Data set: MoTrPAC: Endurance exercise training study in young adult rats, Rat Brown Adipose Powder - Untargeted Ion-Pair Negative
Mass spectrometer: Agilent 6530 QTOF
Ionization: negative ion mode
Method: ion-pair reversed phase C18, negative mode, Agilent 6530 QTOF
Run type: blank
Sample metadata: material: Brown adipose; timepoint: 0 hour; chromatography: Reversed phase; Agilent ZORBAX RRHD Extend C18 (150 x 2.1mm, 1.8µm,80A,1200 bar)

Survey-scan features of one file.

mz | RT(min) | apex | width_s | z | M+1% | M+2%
202.988 | 1.59 | 2.8e3 | 18 | - | - | -
734.925 | 1.59 | 2.6e3 | 15 | - | - | -
660.935 | 1.59 | 2.0e3 | 24 | - | - | -
798.934 | 1.59 | 1.7e3 | 22 | - | - | -
327.037 | 1.60 | 2.3e3 | 15 | - | - | -
408.982 | 1.60 | 1.6e3 | 10 | - | - | -
838.951 | 1.60 | 1.6e3 | 8 | - | - | -
552.949 | 1.60 | 1.6e3 | 6 | - | - | -
624.966 | 1.60 | 1.6e3 | 14 | - | - | -
575.947 | 1.60 | 1.5e3 | 8 | - | - | -
530.906 | 1.62 | 2.5e3 | 56 | - | - | -
176.989 | 1.62 | 2.4e3 | 47 | - | - | -
682.956 | 1.62 | 2.2e3 | 37 | - | - | -
538.924 | 1.62 | 1.9e3 | 13 | - | - | -
581.988 | 1.62 | 1.8e3 | 32 | - | - | -
559.968 | 1.62 | 1.6e3 | 17 | - | - | -
596.950 | 1.64 | 1.8e3 | 10 | - | - | -
347.011 | 1.64 | 1.6e3 | 49 | - | - | -
354.944 | 1.65 | 2.0e3 | 42 | - | - | -
258.992 | 1.65 | 1.9e3 | 23 | - | - | -
460.987 | 1.65 | 1.6e3 | 27 | - | - | -
536.915 | 1.67 | 2.9e3 | 25 | - | - | -
484.978 | 1.67 | 2.5e3 | 41 | - | - | -
212.921 | 1.67 | 1.8e3 | 26 | - | - | -
602.965 | 1.67 | 1.5e3 | 6 | - | - | -
571.938 | 1.68 | 1.7e3 | 7 | - | - | -
440.969 | 1.70 | 3.8e3 | 48 | - | - | -
522.971 | 1.70 | 3.7e3 | 47 | - | - | -
650.934 | 1.70 | 2.8e3 | 18 | - | - | -
622.973 | 1.70 | 2.5e3 | 25 | 1 | 62 | -
477.969 | 1.70 | 2.3e3 | 10 | - | - | -
644.981 | 1.70 | 2.2e3 | 18 | - | - | -
694.908 | 1.70 | 2.0e3 | 12 | - | - | -
596.942 | 1.70 | 2.0e3 | 13 | - | - | -
446.909 | 1.70 | 1.9e3 | 9 | - | - | -
383.985 | 1.70 | 1.8e3 | 53 | - | - | -
579.933 | 1.70 | 1.5e3 | 12 | - | - | -
452.917 | 1.72 | 3.3e3 | 41 | - | - | -
686.976 | 1.72 | 1.8e3 | 11 | - | - | -
432.950 | 1.72 | 1.8e3 | 25 | - | - | -
414.929 | 1.72 | 1.7e3 | 30 | - | - | -
511.948 | 1.72 | 1.7e3 | 15 | - | - | -
472.966 | 1.72 | 1.5e3 | 15 | - | - | -
575.958 | 1.72 | 1.5e3 | 10 | - | - | -
370.919 | 1.73 | 3.3e3 | 47 | - | - | -
698.938 | 1.73 | 2.7e3 | 23 | - | - | -
540.972 | 1.75 | 2.6e3 | 23 | - | - | -
475.055 | 1.75 | 2.4e3 | 10 | - | - | -
712.882 | 1.75 | 2.1e3 | 7 | - | - | -
402.973 | 1.75 | 2.0e3 | 24 | - | - | -
624.923 | 1.75 | 1.5e3 | 8 | - | - | -
458.932 | 1.75 | 1.5e3 | 8 | - | - | -
714.891 | 1.77 | 1.9e3 | 8 | - | - | -
730.849 | 1.77 | 1.7e3 | 23 | - | - | -
735.922 | 1.77 | 1.7e3 | 20 | - | - | -
358.957 | 1.77 | 1.6e3 | 20 | - | - | -
593.946 | 1.77 | 1.6e3 | 20 | - | - | -
778.921 | 1.77 | 1.5e3 | 10 | - | - | -
557.055 | 1.77 | 1.5e3 | 9 | - | - | -
594.935 | 1.78 | 3.1e3 | 43 | 1 | 42 | -
618.918 | 1.78 | 3.1e3 | 40 | - | - | -
393.053 | 1.78 | 2.8e3 | 7 | - | - | -
604.974 | 1.78 | 2.3e3 | 37 | - | - | -
493.027 | 1.78 | 1.8e3 | 9 | - | - | -
858.917 | 1.78 | 1.7e3 | 26 | - | - | -
119.947 | 1.78 | 1.6e3 | 12 | - | - | -
593.023 | 1.78 | 1.5e3 | 11 | - | - | -
721.978 | 1.78 | 1.5e3 | 15 | - | - | -
311.050 | 1.80 | 3.0e3 | 7 | - | - | -
116.972 | 1.80 | 2.2e3 | 35 | - | - | -
478.968 | 1.80 | 1.9e3 | 33 | - | - | -
678.946 | 1.80 | 1.8e3 | 15 | - | - | -
409.040 | 1.80 | 1.8e3 | 36 | - | - | -
384.922 | 1.80 | 1.7e3 | 24 | - | - | -
758.943 | 1.80 | 1.7e3 | 13 | - | - | -
210.923 | 1.82 | 4.3e3 | 45 | - | - | -
776.913 | 1.82 | 1.7e3 | 33 | - | - | -
458.992 | 1.82 | 1.7e3 | 19 | - | - | -
546.868 | 1.82 | 1.5e3 | 32 | - | - | -
575.026 | 1.82 | 1.5e3 | 7 | - | - | -
587.003 | 1.83 | 4.1e3 | 48 | - | - | -
550.953 | 1.83 | 2.9e3 | 77 | - | - | -
237.972 | 1.83 | 2.3e3 | 58 | - | - | -
838.945 | 1.83 | 1.9e3 | 18 | - | - | -
610.905 | 1.85 | 3.8e3 | 42 | - | - | -
352.947 | 1.85 | 3.5e3 | 56 | - | - | -
538.935 | 1.85 | 2.2e3 | 11 | - | - | -
483.973 | 1.85 | 1.8e3 | 27 | - | - | -
570.923 | 1.85 | 1.5e3 | 46 | - | - | -
646.840 | 1.85 | 1.5e3 | 10 | - | - | -
574.844 | 1.87 | 1.9e3 | 9 | - | - | -
669.006 | 1.87 | 1.9e3 | 53 | - | - | -
546.988 | 1.87 | 1.5e3 | 32 | - | - | -
734.925 | 1.88 | 3.9e3 | 40 | - | - | -
469.030 | 1.88 | 3.8e3 | 26 | - | - | -
436.948 | 1.88 | 3.7e3 | 56 | - | - | -
238.970 | 1.88 | 2.1e3 | 69 | - | - | -
796.889 | 1.88 | 2.0e3 | 30 | - | - | -
700.925 | 1.88 | 1.9e3 | 22 | - | - | -
556.875 | 1.88 | 1.9e3 | 10 | - | - | -
718.890 | 1.88 | 1.8e3 | 17 | - | - | -
790.870 | 1.88 | 1.8e3 | 10 | - | - | -
636.949 | 1.88 | 1.8e3 | 15 | - | - | -
438.964 | 1.88 | 1.6e3 | 16 | - | - | -
383.006 | 1.88 | 1.5e3 | 12 | - | - | -
696.987 | 1.90 | 3.5e3 | 44 | - | - | -
636.878 | 1.90 | 3.2e3 | 34 | - | - | -
235.979 | 1.90 | 2.8e3 | 90 | - | - | -
468.887 | 1.90 | 2.6e3 | 57 | - | - | -
762.963 | 1.90 | 2.5e3 | 34 | - | - | -
477.967 | 1.90 | 2.2e3 | 4 | - | - | -
856.920 | 1.90 | 2.1e3 | 18 | - | - | -
458.927 | 1.90 | 1.9e3 | 9 | - | - | -
402.979 | 1.90 | 1.7e3 | 32 | - | - | -
455.902 | 1.90 | 1.7e3 | 8 | - | - | -
561.958 | 1.90 | 1.7e3 | 7 | - | - | -
263.009 | 1.90 | 1.6e3 | 20 | - | - | -
629.878 | 1.90 | 1.5e3 | 13 | - | - | -
531.916 | 1.90 | 1.5e3 | 5 | - | - | -
760.952 | 1.90 | 1.5e3 | 8 | - | - | -
472.870 | 1.92 | 3.1e3 | 20 | - | - | -
470.882 | 1.92 | 2.5e3 | 48 | - | - | -
399.985 | 1.92 | 2.4e3 | 68 | - | - | -
611.915 | 1.92 | 1.9e3 | 29 | - | - | -
880.955 | 1.92 | 1.8e3 | 25 | - | - | -
676.935 | 1.92 | 1.8e3 | 39 | - | - | -
345.012 | 1.92 | 1.6e3 | 11 | - | - | -
832.925 | 1.92 | 1.5e3 | 15 | - | - | -
518.951 | 1.93 | 4.2e3 | 48 | - | - | -
494.937 | 1.93 | 4.1e3 | 60 | - | - | -
382.013 | 1.93 | 3.6e3 | 49 | - | - | -
816.926 | 1.93 | 3.1e3 | 38 | 1 | 39 | -
536.904 | 1.93 | 2.9e3 | 12 | - | - | -
416.937 | 1.93 | 2.8e3 | 63 | - | - | -
376.923 | 1.93 | 2.5e3 | 74 | - | - | -
175.963 | 1.93 | 1.8e3 | 45 | - | - | -
570.842 | 1.93 | 1.7e3 | 14 | - | - | -
613.912 | 1.93 | 1.7e3 | 26 | - | - | -
662.936 | 1.93 | 1.6e3 | 15 | - | - | -
648.847 | 1.93 | 1.6e3 | 5 | - | - | -
752.903 | 1.93 | 1.5e3 | 7 | - | - | -
218.854 | 1.93 | 1.5e3 | 14 | - | - | -
491.043 | 1.93 | 1.5e3 | 40 | - | - | -
346.297 | 1.93 | 1.5e3 | 22 | - | - | -
738.952 | 1.95 | 3.4e3 | 38 | - | - | -
632.888 | 1.95 | 3.3e3 | 51 | - | - | -
173.014 | 1.95 | 3.2e3 | 47 | - | - | -
231.979 | 1.95 | 2.5e3 | 94 | - | - | -
642.965 | 1.95 | 2.3e3 | 31 | - | - | -
654.843 | 1.95 | 2.1e3 | 38 | - | - | -
490.833 | 1.95 | 2.1e3 | 28 | - | - | -
496.878 | 1.95 | 2.0e3 | 19 | - | - | -
780.940 | 1.95 | 1.7e3 | 42 | - | - | -
541.976 | 1.95 | 1.7e3 | 15 | - | - | -
804.968 | 1.95 | 1.7e3 | 25 | - | - | -
699.931 | 1.95 | 1.6e3 | 15 | - | - | -
526.906 | 1.95 | 1.5e3 | 14 | - | - | -
672.940 | 1.95 | 1.5e3 | 21 | - | - | -
710.883 | 1.97 | 3.1e3 | 36 | 1 | 50 | -
744.989 | 1.97 | 2.5e3 | 54 | - | - | -
694.909 | 1.97 | 2.3e3 | 8 | - | - | -
626.878 | 1.97 | 2.3e3 | 51 | - | - | -
448.901 | 1.97 | 2.2e3 | 10 | - | - | -
709.021 | 1.97 | 1.9e3 | 17 | - | - | -
401.977 | 1.97 | 1.8e3 | 28 | - | - | -
513.946 | 1.97 | 1.8e3 | 25 | - | - | -
520.958 | 1.97 | 1.8e3 | 32 | - | - | -
572.940 | 1.97 | 1.7e3 | 27 | - | - | -
896.923 | 1.97 | 1.7e3 | 31 | - | - | -
118.928 | 1.97 | 1.7e3 | 72 | - | - | -
214.900 | 1.97 | 1.6e3 | 13 | - | - | -
732.838 | 1.97 | 1.5e3 | 14 | - | - | -
300.010 | 1.98 | 4.2e3 | 16 | - | - | -
217.854 | 1.98 | 4.1e3 | 69 | - | - | -
634.888 | 1.98 | 3.6e3 | 39 | - | - | -
628.875 | 1.98 | 3.0e3 | 42 | - | - | -
722.972 | 1.98 | 3.0e3 | 36 | - | - | -
596.951 | 1.98 | 2.6e3 | 33 | - | - | -
878.962 | 1.98 | 2.6e3 | 21 | - | - | -
514.951 | 1.98 | 2.6e3 | 29 | - | - | -
608.907 | 1.98 | 2.4e3 | 43 | - | - | -
446.905 | 1.98 | 2.1e3 | 31 | - | - | -
646.988 | 1.98 | 2.1e3 | 23 | - | - | -
552.951 | 1.98 | 1.9e3 | 12 | - | - | -
396.966 | 1.98 | 1.7e3 | 23 | - | - | -
584.998 | 1.98 | 1.7e3 | 24 | - | - | -
551.887 | 1.98 | 1.6e3 | 18 | - | - | -
717.951 | 1.98 | 1.6e3 | 21 | - | - | -
687.914 | 1.98 | 1.5e3 | 12 | - | - | -
872.945 | 1.98 | 1.5e3 | 14 | - | - | -
548.869 | 1.98 | 1.5e3 | 9 | - | - | -
374.927 | 2.00 | 4.3e3 | 53 | - | - | -
460.909 | 2.00 | 4.0e3 | 18 | - | - | -
219.978 | 2.00 | 3.8e3 | 46 | - | - | -
223.020 | 2.00 | 3.4e3 | 94 | - | - | -
270.943 | 2.00 | 3.3e3 | 35 | - | - | -
814.934 | 2.00 | 3.0e3 | 74 | 1 | 52 | -
528.905 | 2.00 | 3.0e3 | 43 | - | - | -
483.966 | 2.00 | 3.0e3 | 11 | - | - | -
452.923 | 2.00 | 2.9e3 | 19 | - | - | -
714.885 | 2.00 | 2.7e3 | 30 | - | - | -
376.920 | 2.00 | 2.7e3 | 11 | - | - | -
896.935 | 2.00 | 2.4e3 | 12 | - | - | -
774.919 | 2.00 | 2.4e3 | 49 | - | - | -
556.869 | 2.00 | 2.3e3 | 12 | - | - | -
474.864 | 2.00 | 2.3e3 | 34 | - | - | -
540.981 | 2.00 | 2.3e3 | 17 | - | - | -
535.914 | 2.00 | 2.0e3 | 11 | - | - | -
578.873 | 2.00 | 1.8e3 | 9 | - | - | -
652.840 | 2.00 | 1.7e3 | 13 | - | - | -
792.900 | 2.00 | 1.7e3 | 15 | - | - | -
754.922 | 2.00 | 1.6e3 | 4 | - | - | -
860.989 | 2.00 | 1.6e3 | 27 | - | - | -
872.884 | 2.00 | 1.5e3 | 12 | - | - | -
728.849 | 2.00 | 1.5e3 | 29 | - | - | -
637.878 | 2.00 | 1.5e3 | 30 | - | - | -
512.932 | 2.02 | 4.3e3 | 38 | - | - | -
674.943 | 2.02 | 4.0e3 | 45 | - | - | -
698.933 | 2.02 | 3.6e3 | 18 | - | - | -
114.934 | 2.02 | 3.2e3 | 8 | - | - | -
802.976 | 2.02 | 2.8e3 | 40 | - | - | -
454.901 | 2.02 | 2.8e3 | 20 | - | - | -
612.902 | 2.02 | 2.5e3 | 36 | - | - | -
574.835 | 2.02 | 2.5e3 | 18 | - | - | -
740.944 | 2.02 | 2.4e3 | 49 | - | - | -
532.978 | 2.02 | 2.4e3 | 70 | - | - | -
778.921 | 2.02 | 2.3e3 | 28 | - | - | -
436.074 | 2.02 | 2.3e3 | 52 | - | - | -
575.951 | 2.02 | 2.2e3 | 68 | - | - | -
620.935 | 2.02 | 2.1e3 | 19 | - | - | -
301.981 | 2.02 | 2.0e3 | 41 | - | - | -
465.987 | 2.02 | 1.8e3 | 38 | - | - | -
377.968 | 2.02 | 1.6e3 | 15 | - | - | -
430.928 | 2.02 | 1.5e3 | 34 | - | - | -
695.908 | 2.02 | 1.5e3 | 12 | - | - | -
519.941 | 2.02 | 1.5e3 | 25 | - | - | -
552.886 | 2.03 | 4.3e3 | 55 | - | - | -
550.889 | 2.03 | 4.3e3 | 54 | - | - | -
650.931 | 2.03 | 3.9e3 | 78 | - | - | -
680.961 | 2.03 | 3.7e3 | 45 | - | - | -
536.909 | 2.03 | 3.4e3 | 12 | - | - | -
696.922 | 2.03 | 3.3e3 | 48 | - | - | -
618.910 | 2.03 | 2.9e3 | 10 | 1 | 39 | -
790.881 | 2.03 | 2.9e3 | 13 | - | - | -
712.875 | 2.03 | 2.5e3 | 55 | - | - | -
575.946 | 2.03 | 2.2e3 | 7 | - | - | -
538.934 | 2.03 | 2.2e3 | 15 | - | - | -
520.964 | 2.03 | 2.1e3 | 13 | - | - | -
624.993 | 2.03 | 2.1e3 | 8 | - | - | -
798.887 | 2.03 | 1.8e3 | 9 | - | - | -
560.882 | 2.03 | 1.8e3 | 25 | - | - | -
267.938 | 2.03 | 1.8e3 | 7 | - | - | -
327.038 | 2.03 | 1.7e3 | 38 | - | - | -
790.944 | 2.03 | 1.7e3 | 52 | - | - | -
638.874 | 2.03 | 1.6e3 | 14 | - | - | -
686.971 | 2.03 | 1.6e3 | 10 | - | - | -
571.943 | 2.03 | 1.6e3 | 26 | - | - | -
884.974 | 2.03 | 1.5e3 | 33 | - | - | -
614.983 | 2.05 | 4.5e3 | 29 | 1 | 26 | -
450.921 | 2.05 | 4.2e3 | 40 | - | - | -
796.962 | 2.05 | 3.8e3 | 43 | - | - | -
716.954 | 2.05 | 3.0e3 | 28 | - | - | -
798.951 | 2.05 | 2.7e3 | 43 | - | - | -
477.969 | 2.05 | 2.5e3 | 7 | - | - | -
630.870 | 2.05 | 2.4e3 | 68 | - | - | -
456.931 | 2.05 | 2.3e3 | 49 | - | - | -
700.919 | 2.05 | 2.3e3 | 10 | - | - | -
478.973 | 2.05 | 2.3e3 | 9 | - | - | -
577.938 | 2.05 | 2.1e3 | 54 | - | - | -
660.938 | 2.05 | 2.0e3 | 4 | - | - | -
389.969 | 2.05 | 1.8e3 | 57 | - | - | -
750.910 | 2.05 | 1.8e3 | 20 | - | - | -
718.948 | 2.05 | 1.7e3 | 12 | - | - | -
542.992 | 2.05 | 1.7e3 | 26 | - | - | -
792.887 | 2.05 | 1.7e3 | 19 | - | - | -
392.855 | 2.05 | 1.6e3 | 45 | - | - | -
822.945 | 2.05 | 1.6e3 | 16 | - | - | -
650.844 | 2.05 | 1.5e3 | 16 | - | - | -
564.986 | 2.07 | 3.3e3 | 44 | - | - | -
698.926 | 2.07 | 3.0e3 | 19 | - | - | -
778.989 | 2.07 | 3.0e3 | 35 | - | - | -
634.950 | 2.07 | 2.9e3 | 56 | - | - | -
756.943 | 2.07 | 2.8e3 | 34 | - | - | -
678.951 | 2.07 | 2.2e3 | 38 | - | - | -
785.006 | 2.07 | 2.2e3 | 26 | - | - | -
736.923 | 2.07 | 2.0e3 | 13 | - | - | -
274.920 | 2.07 | 1.8e3 | 14 | - | - | -
693.916 | 2.07 | 1.8e3 | 33 | - | - | -
656.844 | 2.07 | 1.8e3 | 8 | - | - | -
542.910 | 2.07 | 1.7e3 | 10 | - | - | -
485.024 | 2.07 | 1.6e3 | 47 | - | - | -
732.932 | 2.08 | 4.2e3 | 47 | - | - | -
644.989 | 2.08 | 3.5e3 | 47 | - | - | -
639.976 | 2.08 | 3.0e3 | 42 | - | - | -
690.910 | 2.08 | 2.9e3 | 18 | - | - | -
560.966 | 2.08 | 2.6e3 | 78 | - | - | -
898.930 | 2.08 | 2.2e3 | 26 | - | - | -
820.956 | 2.08 | 2.2e3 | 24 | - | - | -
718.877 | 2.08 | 2.2e3 | 11 | - | - | -
546.017 | 2.08 | 2.1e3 | 35 | - | - | -
553.973 | 2.08 | 2.0e3 | 37 | - | - | -
854.915 | 2.08 | 2.0e3 | 18 | - | - | -
641.958 | 2.08 | 1.9e3 | 5 | - | - | -
432.944 | 2.08 | 1.8e3 | 11 | - | - | -
201.027 | 2.08 | 1.5e3 | 7 | - | - | -
652.924 | 2.10 | 3.1e3 | 69 | - | - | -
454.894 | 2.10 | 2.9e3 | 6 | - | - | -
772.913 | 2.10 | 2.4e3 | 41 | - | - | -
283.265 | 2.10 | 1.8e3 | 6 | - | - | -
555.868 | 2.10 | 1.7e3 | 13 | - | - | -
220.995 | 2.10 | 1.6e3 | 46 | - | - | -
378.984 | 2.10 | 1.6e3 | 18 | - | - | -
459.971 | 2.10 | 1.5e3 | 31 | - | - | -
559.964 | 2.12 | 2.9e3 | 44 | - | - | -
540.002 | 2.12 | 2.7e3 | 45 | - | - | -
675.943 | 2.12 | 1.5e3 | 11 | - | - | -
580.935 | 2.13 | 2.0e3 | 10 | - | - | -
563.989 | 2.13 | 1.9e3 | 17 | - | - | -
820.941 | 2.13 | 1.9e3 | 7 | - | - | -
458.926 | 2.13 | 1.6e3 | 15 | - | - | -
723.964 | 2.13 | 1.5e3 | 25 | - | - | -
429.092 | 2.15 | 4.0e3 | 9 | - | - | -
578.938 | 2.15 | 2.5e3 | 30 | - | - | -
780.096 | 2.15 | 2.1e3 | 19 | - | - | -
483.979 | 2.15 | 2.0e3 | 13 | - | - | -
131.945 | 2.15 | 1.7e3 | 13 | - | - | -
469.039 | 2.17 | 3.0e3 | 13 | - | - | -
546.131 | 2.17 | 1.9e3 | 5 | - | - | -
687.054 | 2.17 | 1.7e3 | 6 | - | - | -
371.191 | 2.18 | 3.1e3 | 6 | - | - | -
752.034 | 2.18 | 2.8e3 | 19 | - | - | -
293.093 | 2.18 | 2.5e3 | 5 | - | - | -
635.171 | 2.18 | 2.5e3 | 6 | - | - | -
457.097 | 2.18 | 2.4e3 | 8 | - | - | -
375.095 | 2.18 | 2.3e3 | 20 | - | - | -
533.079 | 2.18 | 2.3e3 | 9 | - | - | -
221.085 | 2.18 | 2.1e3 | 6 | - | - | -
654.925 | 2.18 | 1.9e3 | 16 | - | - | -
692.011 | 2.18 | 1.9e3 | 5 | - | - | -
447.064 | 2.18 | 1.9e3 | 8 | - | - | -
874.056 | 2.18 | 1.9e3 | 6 | - | - | -
546.021 | 2.18 | 1.8e3 | 11 | - | - | -
611.183 | 2.18 | 1.7e3 | 5 | - | - | -
615.086 | 2.18 | 1.7e3 | 8 | - | - | -
348.194 | 2.18 | 1.6e3 | 5 | - | - | -
514.038 | 2.18 | 1.5e3 | 6 | - | - | -
347.086 | 2.20 | 4.6e3 | 9 | - | - | -
716.067 | 2.20 | 4.3e3 | 9 | - | - | -
252.048 | 2.20 | 3.0e3 | 6 | - | - | -
506.183 | 2.20 | 2.9e3 | 6 | - | - | -
511.102 | 2.20 | 2.2e3 | 5 | - | - | -
798.069 | 2.20 | 2.1e3 | 22 | - | - | -
116.972 | 2.20 | 2.1e3 | 20 | - | - | -
734.050 | 2.20 | 2.0e3 | 13 | - | - | -
552.945 | 2.20 | 2.0e3 | 60 | - | - | -
295.205 | 2.20 | 2.0e3 | 4 | - | - | -
365.058 | 2.20 | 2.0e3 | 6 | - | - | -
424.180 | 2.20 | 2.0e3 | 5 | - | - | -
793.160 | 2.20 | 1.9e3 | 6 | - | - | -
452.190 | 2.20 | 1.7e3 | 5 | - | - | -
727.000 | 2.20 | 1.5e3 | 25 | - | - | -
774.018 | 2.20 | 1.5e3 | 4 | - | - | -
418.935 | 2.20 | 1.5e3 | 31 | - | - | -
451.077 | 2.22 | 3.0e3 | 9 | - | - | -
271.100 | 2.22 | 2.9e3 | 8 | - | - | -
792.052 | 2.22 | 2.4e3 | 21 | - | - | -
736.034 | 2.22 | 2.0e3 | 7 | - | - | -
704.114 | 2.22 | 2.0e3 | 19 | - | - | -
629.155 | 2.22 | 2.0e3 | 5 | - | - | -
733.931 | 2.22 | 1.9e3 | 27 | - | - | -
276.026 | 2.22 | 1.7e3 | 5 | - | - | -
796.880 | 2.22 | 1.6e3 | 9 | - | - | -
377.103 | 2.22 | 1.5e3 | 4 | - | - | -
646.994 | 2.23 | 1.6e3 | 7 | - | - | -
450.088 | 2.23 | 1.5e3 | 10 | - | - | -
627.023 | 2.25 | 3.8e3 | 8 | - | - | -
785.002 | 2.25 | 2.0e3 | 13 | - | - | -
660.939 | 2.27 | 2.1e3 | 42 | - | - | -
716.887 | 2.27 | 2.0e3 | 10 | - | - | -
258.991 | 2.27 | 1.9e3 | 7 | - | - | -
471.972 | 2.27 | 1.8e3 | 46 | - | - | -
517.961 | 2.27 | 1.6e3 | 10 | - | - | -
896.939 | 2.27 | 1.6e3 | 5 | - | - | -
513.944 | 2.27 | 1.5e3 | 10 | - | - | -
374.892 | 2.27 | 1.5e3 | 13 | - | - | -
602.974 | 2.27 | 1.5e3 | 9 | - | - | -
557.974 | 2.28 | 4.2e3 | 69 | - | - | -
612.902 | 2.28 | 1.9e3 | 8 | - | - | -
878.964 | 2.28 | 1.9e3 | 32 | - | - | -
687.912 | 2.28 | 1.6e3 | 15 | - | - | -
317.982 | 2.28 | 1.6e3 | 9 | - | - | -
792.880 | 2.28 | 1.6e3 | 12 | - | - | -
892.913 | 2.28 | 1.6e3 | 28 | - | - | -
856.921 | 2.28 | 1.5e3 | 4 | - | - | -
898.936 | 2.28 | 1.5e3 | 9 | - | - | -
718.954 | 2.28 | 1.5e3 | 7 | - | - | -
596.944 | 2.28 | 1.5e3 | 8 | - | - | -
594.937 | 2.30 | 3.2e3 | 42 | - | - | -
721.977 | 2.30 | 2.3e3 | 28 | - | - | -
714.891 | 2.30 | 2.0e3 | 7 | - | - | -
